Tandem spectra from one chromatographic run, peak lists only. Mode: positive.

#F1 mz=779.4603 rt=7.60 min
strong (>30%): 659.4713 660.4788 678.4828 679.4863
medium (5-30%): 287.1470 661.4822 677.4853 680.4913 681.4988 699.5250

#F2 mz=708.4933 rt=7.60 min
strong (>30%): 628.4985 629.5032
medium (5-30%): 365.1321 611.4757 630.4999 633.4510
weak (<5%): 612.5053

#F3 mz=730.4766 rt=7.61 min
strong (>30%): 633.4552 634.4596
medium (5-30%): 635.4612
weak (<5%): 615.4438

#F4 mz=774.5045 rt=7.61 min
strong (>30%): 677.4813 678.4847
medium (5-30%): 679.4865
weak (<5%): 673.5231

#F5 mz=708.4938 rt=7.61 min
strong (>30%): 628.4987 629.5048
medium (5-30%): 265.1657 366.1420 611.4739 612.4765 630.5042 633.4532
weak (<5%): 133.0837 365.1402

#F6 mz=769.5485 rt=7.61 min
strong (>30%): 672.5259 673.5295 677.4794
medium (5-30%): 674.5236
weak (<5%): 133.0852 655.4968 675.5378 678.4850

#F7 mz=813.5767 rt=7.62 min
strong (>30%): 716.5523 717.5544 721.5095
medium (5-30%): 309.2816 441.2284 718.5593 722.5137

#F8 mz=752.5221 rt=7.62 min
strong (>30%): 672.5278 673.5250
medium (5-30%): 187.0225 397.2604 441.2259 655.5038 674.5328 677.4825 749.4987 750.4851

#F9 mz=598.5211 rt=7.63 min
strong (>30%): 581.4627 582.4670
medium (5-30%): 133.0862 141.1111 221.1347 283.1706 299.2957 343.3172 371.2268 592.9233

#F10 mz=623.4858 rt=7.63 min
strong (>30%): 102.0680 117.0925 133.0877 177.1143 199.1251 545.4067 614.9382 615.4409 620.4252 621.3953

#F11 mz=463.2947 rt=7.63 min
strong (>30%): 383.3137 384.3148
medium (5-30%): 339.2873 340.2875 385.3150 416.2721 419.2426 445.3603
weak (<5%): 239.1436

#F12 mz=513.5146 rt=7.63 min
strong (>30%): 239.2360 257.2475
medium (5-30%): 109.1009 177.0912 240.2401 258.2510 275.2591 283.1742 510.3466 511.3618

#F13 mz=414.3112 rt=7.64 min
strong (>30%): 107.0705 187.0258 317.3044 318.3102
medium (5-30%): 191.1795 199.1447 239.1256 371.3253 381.3623 412.3656

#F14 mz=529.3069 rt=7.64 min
strong (>30%): 142.9359 211.1337 480.3498 485.2522 487.2494
medium (5-30%): 125.9333 250.1763 285.2451 486.2524 488.2590

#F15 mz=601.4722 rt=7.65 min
strong (>30%): 133.0874 177.1123 592.9276 593.4276 598.4869 599.4937
medium (5-30%): 124.0803 383.3184 593.9282 595.4036

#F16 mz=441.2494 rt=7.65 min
strong (>30%): 151.0941 211.2501 213.1604 299.2539 305.1570 353.1860 361.3102 378.7058 423.3682 439.3531

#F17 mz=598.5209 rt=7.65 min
strong (>30%): 177.1104 221.1395 592.9268 593.4249
medium (5-30%): 133.0860 313.3106 357.3382 480.7975 581.4645 583.4584

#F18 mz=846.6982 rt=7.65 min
strong (>30%): 173.1552 231.1980 339.2874 373.2521 414.2780 419.2427 435.2096 751.5114 766.5122 829.6246

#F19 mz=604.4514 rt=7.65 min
strong (>30%): 601.4394 601.9409 602.4409
medium (5-30%): 133.0850 313.3091 333.1861 592.9247 593.4286 595.3971 602.9454

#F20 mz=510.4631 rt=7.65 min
strong (>30%): 493.4103 494.4096
medium (5-30%): 133.0856 134.0877 177.1104 221.1376 255.2666 283.1748 299.2969 343.3242

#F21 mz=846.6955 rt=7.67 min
strong (>30%): 115.1114 173.1548 231.1982 339.2895 340.2963 419.2421 420.2434 437.2829 751.5004 829.6168

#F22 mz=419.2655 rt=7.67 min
strong (>30%): 339.2874
medium (5-30%): 107.0875 151.0986 177.1219 195.1235 317.3097 340.2887 341.2894 399.3103 405.3584

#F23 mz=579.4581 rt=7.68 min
strong (>30%): 133.0853 570.9120 571.4084 571.9164 573.3876
medium (5-30%): 155.1034 177.1150 364.7953 473.3043 573.9019

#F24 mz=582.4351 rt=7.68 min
strong (>30%): 570.9123 579.4234 579.9279 580.4312
medium (5-30%): 133.0831 177.1087 311.2910 571.4125 573.3862 574.3911

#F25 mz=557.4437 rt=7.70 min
strong (>30%): 548.8997 549.4016
medium (5-30%): 133.0847 177.1127 221.1390 313.3156 549.9031 550.4039 551.3778 551.8799

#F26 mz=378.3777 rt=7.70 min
strong (>30%): 133.0850 151.0964 361.3313
medium (5-30%): 107.0690 127.0759 141.1654 195.1195 302.1982 362.3358 363.3362

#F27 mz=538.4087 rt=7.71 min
strong (>30%): 526.8885 527.3884 529.3653 535.4022 535.9016 536.4018
medium (5-30%): 133.0862 177.1116 527.8923 529.8643

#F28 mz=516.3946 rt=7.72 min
strong (>30%): 133.0858 504.8743 505.3773 507.3510 507.8547 513.3852 513.8896 514.3896
medium (5-30%): 505.8778 514.8865

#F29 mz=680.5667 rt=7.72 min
strong (>30%): 95.0854 133.0874 365.1356 366.1362 525.7699 663.5029 664.4984
medium (5-30%): 338.1028 665.5059 671.3641

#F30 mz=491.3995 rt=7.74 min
strong (>30%): 482.8610 483.3615 485.3393
medium (5-30%): 177.1127 362.2253 370.7319 373.2184 433.3141 483.8644 485.8422

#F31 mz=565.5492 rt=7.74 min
strong (>30%): 265.2526 283.2633
medium (5-30%): 135.1180 247.2425 266.2559 284.2714 309.2772 310.2787 529.4962 547.5078

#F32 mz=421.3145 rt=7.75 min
strong (>30%): 195.1221 339.2856 383.3270 405.3571
medium (5-30%): 139.1380 251.0484 340.2900 341.1693 381.2050 406.3606

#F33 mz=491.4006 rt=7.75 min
strong (>30%): 482.8623 483.3631 485.3365
medium (5-30%): 133.0859 210.1157 362.2249 370.7379 483.8636 485.8416 486.3412

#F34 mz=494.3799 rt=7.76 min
strong (>30%): 482.8606 483.3634 485.3377 485.8398 491.3747 491.8743
medium (5-30%): 133.0858 373.2142 483.8661 492.3776

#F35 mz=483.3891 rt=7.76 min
strong (>30%): 133.0853 142.9393 225.2575 313.3097 362.2226 362.7287 441.3311 474.3521 476.3115 481.3556

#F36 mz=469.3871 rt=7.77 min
strong (>30%): 460.8475 461.3484 463.3253
medium (5-30%): 133.0844 340.2090 348.7223 351.1986 461.8496 463.8264
weak (<5%): 232.1296

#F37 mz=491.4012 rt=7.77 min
strong (>30%): 482.8591 483.3642 485.3382
medium (5-30%): 124.0809 141.1597 362.2249 370.7375 483.8618 484.3640 485.8402

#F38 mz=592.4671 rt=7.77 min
strong (>30%): 133.0858 177.1117 575.4439 583.9216 584.4228 586.4066
medium (5-30%): 221.1382 458.7819 584.9195 585.4292

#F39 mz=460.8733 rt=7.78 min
strong (>30%): 221.1363 265.1651 340.2096 348.7210 349.2224 351.2036 383.3122 425.3275 443.3741 459.2863

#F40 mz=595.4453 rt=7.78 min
strong (>30%): 584.4219 592.4370 592.4791 592.9377 593.4329 593.4826
medium (5-30%): 133.0853 144.0753 515.3884 583.9266

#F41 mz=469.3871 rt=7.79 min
strong (>30%): 460.8480 461.3497 463.3248 463.8271
medium (5-30%): 133.0831 210.1141 340.2075 351.1973 461.8523 462.3455

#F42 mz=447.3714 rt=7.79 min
strong (>30%): 133.0859 438.8349 439.3372 441.3128 441.8129
medium (5-30%): 313.3112 318.1953 326.7064 329.1894 442.3147

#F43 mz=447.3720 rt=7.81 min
strong (>30%): 438.8346 439.3365 441.3119
medium (5-30%): 133.0842 318.1953 329.1874 439.8381 441.8139 442.3165 445.3719

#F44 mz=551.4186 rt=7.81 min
strong (>30%): 539.8951 540.3968 542.3693 548.4078 548.9094 549.4083
medium (5-30%): 133.0861 540.8978 542.8749 549.9114

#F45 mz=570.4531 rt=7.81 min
strong (>30%): 561.9068 562.4148
medium (5-30%): 109.1024 124.0826 424.3543 471.3388 529.2871 563.8960 564.3854 567.3950

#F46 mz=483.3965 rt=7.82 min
strong (>30%): 195.1245 227.1290 239.2374 464.2766 481.3633
medium (5-30%): 171.1026 239.1481 405.3562 435.3699 480.4058

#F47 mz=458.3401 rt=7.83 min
strong (>30%): 361.3306
medium (5-30%): 133.0871 151.0964 362.3344 378.3580
weak (<5%): 195.1187 357.3227

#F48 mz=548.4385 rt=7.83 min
strong (>30%): 539.8911 540.3993
medium (5-30%): 177.1150 383.3481 414.7687 466.4087 471.3616 540.8995 542.8710 546.3710

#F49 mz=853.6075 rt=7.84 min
strong (>30%): 179.0022 204.9971 355.1163 417.2514 497.2072 499.1991 515.2283 622.9072 850.0449 851.5534

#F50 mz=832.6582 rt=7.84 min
strong (>30%): 133.0847 177.1123 815.6071 816.6057
medium (5-30%): 117.0916 169.0282 265.1609 353.2179 357.3319 491.3280

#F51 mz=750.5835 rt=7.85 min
strong (>30%): 746.5876 747.5890
medium (5-30%): 115.1101 173.1552 177.1106 729.5641 730.5591 748.5930

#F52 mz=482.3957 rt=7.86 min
strong (>30%): 383.3141 473.8572 474.3592 476.3318 476.8333
medium (5-30%): 384.3145 463.2706 474.8576 475.3564 477.3385

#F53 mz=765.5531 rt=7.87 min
strong (>30%): 142.9320 185.0928 188.1482 280.6931 320.2058 337.1085 396.2368 539.2851 651.1136 733.4020

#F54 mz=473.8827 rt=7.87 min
strong (>30%): 217.1438 455.3723 456.3800
medium (5-30%): 109.1028 133.0843 232.1251 313.2755 348.7248 349.2237 465.3408

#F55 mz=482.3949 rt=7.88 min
strong (>30%): 473.8555 474.3559 476.3327 476.8335
medium (5-30%): 133.0876 340.2088 348.7249 351.1989 463.2697 474.8550

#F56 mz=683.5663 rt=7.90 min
strong (>30%): 133.0858 177.1131 221.1378 265.1664 309.1866 313.3101 357.3337 459.2826
medium (5-30%): 225.2573 269.2839

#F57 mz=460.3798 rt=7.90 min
strong (>30%): 361.3308 378.3571 383.3134 454.3206
medium (5-30%): 329.1909 362.3342 451.8427 452.3461 454.8186 455.3284

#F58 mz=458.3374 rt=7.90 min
strong (>30%): 361.3314
medium (5-30%): 133.0868 151.0965 199.1195 221.1360 318.1963 362.3351 378.3661 455.3338
weak (<5%): 177.1136

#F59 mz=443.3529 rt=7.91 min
strong (>30%): 361.3305
medium (5-30%): 133.0856 155.0973 221.1375 318.1984 362.3299 363.3391 432.8112 441.3253 441.3662

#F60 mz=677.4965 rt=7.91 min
strong (>30%): 188.0993 233.1806 337.1031 365.1346 639.4304 675.4869
medium (5-30%): 201.1050 203.1429 237.1165 675.9668

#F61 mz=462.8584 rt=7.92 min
strong (>30%): 383.3132 454.3183
medium (5-30%): 329.1935 384.3163 385.3189 451.8400 452.3463 454.8226 455.3299 460.8622

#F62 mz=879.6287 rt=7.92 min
strong (>30%): 283.2573 357.2365 365.1317 463.2655 474.2917 665.4374 781.5629 852.0637 873.7598 877.5459

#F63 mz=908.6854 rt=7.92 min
strong (>30%): 117.0487 184.0773 231.1963 278.3116 415.2908 464.2697 485.2413 904.6759 905.6905 906.6935

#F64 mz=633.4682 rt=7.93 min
strong (>30%): 157.1172 163.1456 210.1187 315.1987 356.7856 424.9074 612.4006 614.4440 631.4499 631.4719

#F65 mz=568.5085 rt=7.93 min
strong (>30%): 551.4527
medium (5-30%): 133.0852 177.1131 265.1670 313.3084 327.2012 357.3378 552.4542 553.4581
weak (<5%): 221.1383

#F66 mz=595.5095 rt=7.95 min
strong (>30%): 133.0858 177.1122 313.3104 357.3394 371.2271
medium (5-30%): 178.1144 221.1389 225.2574 265.1642 269.2865

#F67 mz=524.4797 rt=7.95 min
strong (>30%): 507.4249 508.4262
medium (5-30%): 133.0846 177.1117 239.1499 283.1748 284.1914 311.2946 313.3098 357.3353

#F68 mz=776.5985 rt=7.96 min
strong (>30%): 755.5701 772.6001 773.6112 774.6122
medium (5-30%): 107.9657 133.0885 177.1082 325.1988 583.5675 774.4056

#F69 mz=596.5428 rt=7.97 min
strong (>30%): 133.0862 134.0873 177.1132 313.3084 314.3111 327.1980 357.3351 371.2233 515.3913 551.4442

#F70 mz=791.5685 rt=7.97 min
strong (>30%): 283.1802 351.0070 355.2287 381.2129 427.1908 475.3414 539.8488 774.5187 788.6104 789.6166

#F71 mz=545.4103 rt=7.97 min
strong (>30%): 133.0844 177.0037 265.1623 449.3784 463.2741 466.4117 542.2406 542.4619 543.2304 543.3976

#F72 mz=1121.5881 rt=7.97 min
strong (>30%): 529.2792 617.3271 618.3329
medium (5-30%): 105.0685 427.3385 530.2847 599.2629 619.3303 745.3375 747.3375

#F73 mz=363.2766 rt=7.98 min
strong (>30%): 105.0308 149.0229 150.0236 163.0715 164.0781 205.1056 243.0960

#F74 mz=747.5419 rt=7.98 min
strong (>30%): 115.1123 173.1497 231.1945 336.7548 434.2614 528.3166 647.4631 686.4173 719.5026 745.5941

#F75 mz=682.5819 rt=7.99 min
strong (>30%): 665.5208 666.5250
medium (5-30%): 133.0847 177.1119 339.3290 366.1383 397.2430 529.2703 667.5216 679.4579

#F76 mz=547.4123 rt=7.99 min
strong (>30%): 545.3799
medium (5-30%): 449.3778 545.2426
weak (<5%): 147.0545 161.0927 227.0045 544.2271

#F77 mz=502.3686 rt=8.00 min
strong (>30%): 405.3575 406.3602
medium (5-30%): 195.1238 422.3857

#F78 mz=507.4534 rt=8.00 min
strong (>30%): 427.3398 428.3421
medium (5-30%): 133.0856 177.1139 283.1749 463.3997
weak (<5%): 429.3491

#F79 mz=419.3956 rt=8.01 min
strong (>30%): 133.0869 195.1228
medium (5-30%): 125.1298 151.0922 177.1123 196.1251 287.2700 313.3083 314.3113 405.3591

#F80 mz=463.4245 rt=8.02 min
strong (>30%): 133.0862 239.1479
medium (5-30%): 151.0953 177.1134 195.1210 225.2570 240.1519 313.3102 357.3346 419.3730

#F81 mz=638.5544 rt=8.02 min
strong (>30%): 621.4938 622.4947
medium (5-30%): 133.0862 177.1134 221.1385 339.3247 353.2144 371.2272 383.3459 623.4979

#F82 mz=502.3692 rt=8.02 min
strong (>30%): 405.3562 406.3620
medium (5-30%): 133.0844 195.1219 407.3660 422.3855

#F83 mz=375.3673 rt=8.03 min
strong (>30%): 151.0957
medium (5-30%): 98.9824 107.0701 111.1175 127.1467 133.0856 137.0981 141.1621 155.1796 169.1911

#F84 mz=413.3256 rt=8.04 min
strong (>30%): 97.0671 119.0922 138.1359 162.0858 175.1175 191.0747 246.2336 267.1829 410.4266 411.3224

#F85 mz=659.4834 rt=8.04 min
strong (>30%): 93.0720 101.0581 138.0145 176.1002 249.1404 272.2044 274.1827 639.4775 656.5404 657.5492

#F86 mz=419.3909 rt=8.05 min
strong (>30%): 133.0857 151.0965 195.1230 313.3112
medium (5-30%): 127.1501 134.0874 141.1640 169.1929 196.1262 375.3511

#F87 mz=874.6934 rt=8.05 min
strong (>30%): 311.2941
medium (5-30%): 312.2968 857.6175
weak (<5%): 123.0759 397.3322 529.2766

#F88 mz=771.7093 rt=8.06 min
strong (>30%): 397.3302 398.3351 753.5691
medium (5-30%): 133.0848 339.3235 353.3032 383.3536 754.5804 769.4965 769.5553

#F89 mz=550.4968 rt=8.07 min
strong (>30%): 471.3668 533.4406 534.4445
medium (5-30%): 133.0862 177.1120 221.1378 283.1736 450.3829 472.3682 535.4474

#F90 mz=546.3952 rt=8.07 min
strong (>30%): 449.3828 466.4092 533.4422
medium (5-30%): 133.0858 177.1127 239.1496 283.1750 339.3222 450.3866 467.4182

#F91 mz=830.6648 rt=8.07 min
strong (>30%): 311.2928 312.2961
medium (5-30%): 397.3239 505.3480 731.5703 735.5190 736.5289 813.5945 814.5974
weak (<5%): 365.1347

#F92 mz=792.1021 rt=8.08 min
strong (>30%): 459.3224 460.3276
medium (5-30%): 133.0858 146.0942 177.1114 221.1348 353.3036 574.3036 691.4924 789.6350

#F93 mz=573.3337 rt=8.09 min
strong (>30%): 494.4427 571.3993
medium (5-30%): 142.9409 161.1356 283.1736 284.1748 327.2079 352.9206 405.2943 493.4059

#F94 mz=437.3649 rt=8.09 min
strong (>30%): 195.1201 419.3682
medium (5-30%): 121.1018 197.1316 209.1429 222.1955 231.1458 256.1813 389.2867 420.3743

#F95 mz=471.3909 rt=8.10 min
strong (>30%): 111.1139 115.1108 117.0899 175.1324 468.3766 469.3882
medium (5-30%): 149.1352 177.1147 215.1194 243.1145

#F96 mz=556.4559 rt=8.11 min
strong (>30%): 227.1931 254.1487 313.2650 315.7390 327.1989 406.2379 471.3649 472.3687 473.3712 541.3974

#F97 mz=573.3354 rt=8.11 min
strong (>30%): 139.0395 142.9384 239.0890 449.3864 453.3502 490.3439 493.4037 494.4334 495.4414 571.4000

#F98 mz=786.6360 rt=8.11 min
strong (>30%): 311.2949
medium (5-30%): 184.0737 242.1390 302.7132 312.2999 453.3676 691.4942 769.5771 770.5778 771.5605

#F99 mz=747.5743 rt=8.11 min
strong (>30%): 133.0854 144.0784 177.1107 309.2745 311.2997 312.3018 328.2643 647.4685 743.5713 744.5679

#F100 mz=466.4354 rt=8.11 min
strong (>30%): 133.0851 195.1245 239.1481 446.3914 447.3950 449.3853
medium (5-30%): 134.0886 197.1268 424.3280 450.3857

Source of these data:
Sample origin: Homo sapiens
MS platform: maXis
Sample: material: skin swab
Project: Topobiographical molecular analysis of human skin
